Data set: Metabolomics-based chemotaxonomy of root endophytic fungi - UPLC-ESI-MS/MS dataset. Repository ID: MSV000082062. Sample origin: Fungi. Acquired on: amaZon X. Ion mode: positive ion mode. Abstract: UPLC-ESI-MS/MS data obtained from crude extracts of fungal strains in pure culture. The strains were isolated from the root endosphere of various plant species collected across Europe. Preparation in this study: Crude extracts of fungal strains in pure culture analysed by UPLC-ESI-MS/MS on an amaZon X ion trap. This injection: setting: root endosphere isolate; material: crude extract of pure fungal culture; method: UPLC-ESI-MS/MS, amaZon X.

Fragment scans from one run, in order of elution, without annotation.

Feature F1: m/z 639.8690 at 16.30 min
- 10-50%: 196.1478	214.1046	271.1876	303.1184	333.1331	337.2192	360.1890	527.1696	528.0991	553.1801	554.2700	572.3822
- 50-100%: 359.2308	571.3533

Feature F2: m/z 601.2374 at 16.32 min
- 10-50%: 221.0978	309.1581	319.2159	349.1375	350.1626	532.3920	533.3611	557.4362	581.4166	582.4379	583.3067
- 50-100%: 415.1609	531.3607	599.4531

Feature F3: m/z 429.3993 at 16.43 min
- 10-50%: 177.1781	205.1059	301.1454	309.3469	317.1168	343.2336	387.2437	409.3345	412.2828
- 50-100%: 165.1053	261.0500	311.2279	410.3219	411.2201

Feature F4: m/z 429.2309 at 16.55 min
- 10-50%: 165.0515	262.1030	301.1143	302.1500	309.2604	329.2094	345.1603	369.2244	384.1675	409.4043	412.2565
- 50-100%: 261.1010	311.2614	411.3255

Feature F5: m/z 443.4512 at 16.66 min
- 0-10%: 226.8751	250.3051	303.0510	358.3205	374.7356	386.4234
- 10-50%: 271.1602	306.8411	385.2810	397.2511	423.2790	424.2461	425.3294
- 50-100%: 261.0734

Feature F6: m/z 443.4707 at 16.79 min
- 0-10%: 147.0655	230.1927	399.2669
- 10-50%: 189.0901	257.2503	271.0850	308.8128	373.3031	383.2554	398.1475	412.3476	424.2531	427.3106
- 50-100%: 261.0538

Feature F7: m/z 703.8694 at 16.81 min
- 0-10%: 352.1310
- 10-50%: 232.1585	419.1127	420.1666	570.3394	577.2632	577.4869	643.5936	657.3303	667.8970	685.4092	692.3658	693.2729
- 50-100%: 569.3231

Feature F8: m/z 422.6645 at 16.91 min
- 0-10%: 135.0538	195.0992	296.1396	324.2515	338.2870	350.2432	351.2714
- 10-50%: 134.1091	148.1048	322.2718	337.2491
- 50-100%: 336.2046

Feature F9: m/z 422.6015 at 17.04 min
- 0-10%: 134.1086	195.1377	296.2321	322.3110	338.2527	351.2572
- 10-50%: 148.1400	337.2243	350.2726
- 50-100%: 336.2450

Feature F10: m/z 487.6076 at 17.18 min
- 0-10%: 315.0940	319.0857	429.2641	439.4145	442.3667	472.1627
- 10-50%: 243.1761	359.1240	380.1943	441.3339	443.1463	471.3014	485.3476
- 50-100%: 305.1086

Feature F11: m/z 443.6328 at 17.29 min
- 0-10%: 226.9367	271.1071	384.1173	398.1978	403.0453	427.3441
- 10-50%: 262.0797	306.8548	308.7533	332.1894	399.2690	408.3189	424.4034
- 50-100%: 261.0793

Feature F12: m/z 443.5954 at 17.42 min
- 0-10%: 295.0531	320.1780	372.2945	376.8640	396.2742	426.3076
- 10-50%: 262.2094	306.7762	308.7899	399.2405	424.2957	425.2563	427.2999
- 50-100%: 261.0638

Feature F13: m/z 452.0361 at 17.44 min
- 10-50%: 134.1307	191.1417	194.1009	239.1021	306.1859	313.3381	323.2111	379.2997	394.1008	395.2207	435.2211
- 50-100%: 190.1272	312.3351	322.2424

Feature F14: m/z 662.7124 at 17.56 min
- 0-10%: 236.0999	338.2551	354.1292	450.1593	489.3172	551.2975
- 10-50%: 218.1238	337.1921	449.2136	550.2654
- 50-100%: 336.1395	549.2561

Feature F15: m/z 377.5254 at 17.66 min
- 0-10%: 185.1412	227.1880	237.1521
- 10-50%: 183.1120	213.1962	251.1817	252.1292	253.1429	269.1939	283.2281	294.1806	297.2267	307.1744
- 50-100%: 293.1727

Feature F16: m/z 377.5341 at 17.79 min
- 10-50%: 157.0440	159.0857	171.0788	195.1181	199.1541	209.0505	225.1348	251.1908	253.1448	283.2613	297.2580	307.2236	308.8018
- 50-100%: 293.1758

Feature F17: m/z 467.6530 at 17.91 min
- 10-50%: 299.2650	333.1673	337.7048	419.2633	425.3106	425.7661	432.2468
- 50-100%: 326.2042	327.1487	335.1129	337.1658	338.1318	339.0809	432.7641

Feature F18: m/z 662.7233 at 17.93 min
- 0-10%: 338.1756	489.3523	552.2230	638.6493
- 10-50%: 218.0444	337.1432	354.2175	449.2585	495.2664	550.2768	551.3245	607.3639
- 50-100%: 336.1400	549.2798

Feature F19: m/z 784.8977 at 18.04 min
- 10-50%: 502.3781	504.2512	621.3065	666.0532	670.3082	744.5679	760.1780
- 50-100%: 501.2976	599.5089	601.5281	602.5510	765.5264	766.5732	767.5298

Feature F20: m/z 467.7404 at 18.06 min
- 10-50%: 333.1461	336.1398	338.1619	339.0867	355.0134	411.1747	419.2397	425.1944	431.7395	433.2644
- 50-100%: 335.1887	337.1172	432.2520	432.7710

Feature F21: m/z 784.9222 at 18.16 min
- 10-50%: 766.1573	772.1084
- 50-100%: 425.1468	522.3485	599.4956	611.4036	620.1443	654.2719	671.3032	723.5063	734.5229	738.3640	765.4824	767.5811

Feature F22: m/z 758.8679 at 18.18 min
- 10-50%: 411.3353	496.3640	573.5815	718.2051	719.4767
- 50-100%: 664.0222	664.3472	665.3528	710.3268	736.8553	738.6730	739.5099	740.4556	755.7859

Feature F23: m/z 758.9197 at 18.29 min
- 50-100%: 501.3543	503.4053	617.5595	659.4736	664.2708	695.9422	710.3698	711.3958	711.7272	716.3593	738.4221	738.9200	747.8390	757.3415

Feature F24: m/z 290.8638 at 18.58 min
- 10-50%: 151.0076	162.9331	166.9875	193.0379	194.9620	204.9594	209.9839	213.0592	215.0061	220.9898	231.1301	255.0471
- 50-100%: 123.0904	273.0192

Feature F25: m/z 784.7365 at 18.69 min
- 10-50%: 657.1161	687.1167	738.9235
- 50-100%: 593.8014	593.9630	599.5209	701.9609	724.0221	724.5676	725.2908	736.3672	737.5027	754.3523	761.6760

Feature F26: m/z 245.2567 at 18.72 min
- 0-10%: 161.0578	170.8889	186.1113	187.0952	198.9273	202.0143	202.9438	215.1141	217.0474	219.9066	221.0653	226.2632
- 10-50%: 120.0964
- 50-100%: 172.9740

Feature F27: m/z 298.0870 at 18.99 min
- 0-10%: 152.9963	197.9294	218.8050	252.0959	273.7599	295.8949
- 10-50%: 279.1890
- 50-100%: 180.0208	280.0408

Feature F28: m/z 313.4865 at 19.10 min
- 10-50%: 109.1413	123.0851	129.0842	137.1484	151.0610	173.1154	183.0553	219.2092	239.2105	272.8912	285.2564	287.7728	302.8049
- 50-100%: 257.1988

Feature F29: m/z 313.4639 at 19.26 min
- 10-50%: 108.9919	117.0172	125.0522	135.1239	137.1735	149.0219	151.0531	238.9618	239.1555	295.1529	295.3209
- 50-100%: 123.0882	257.1914	296.3057

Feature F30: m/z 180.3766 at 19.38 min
- 0-10%: 111.9231	139.9893
- 10-50%: 120.0527	136.0220	137.0843	137.9279	152.9958	158.9675	160.9352	161.9937	163.8963	177.8335
- 50-100%: 159.9143
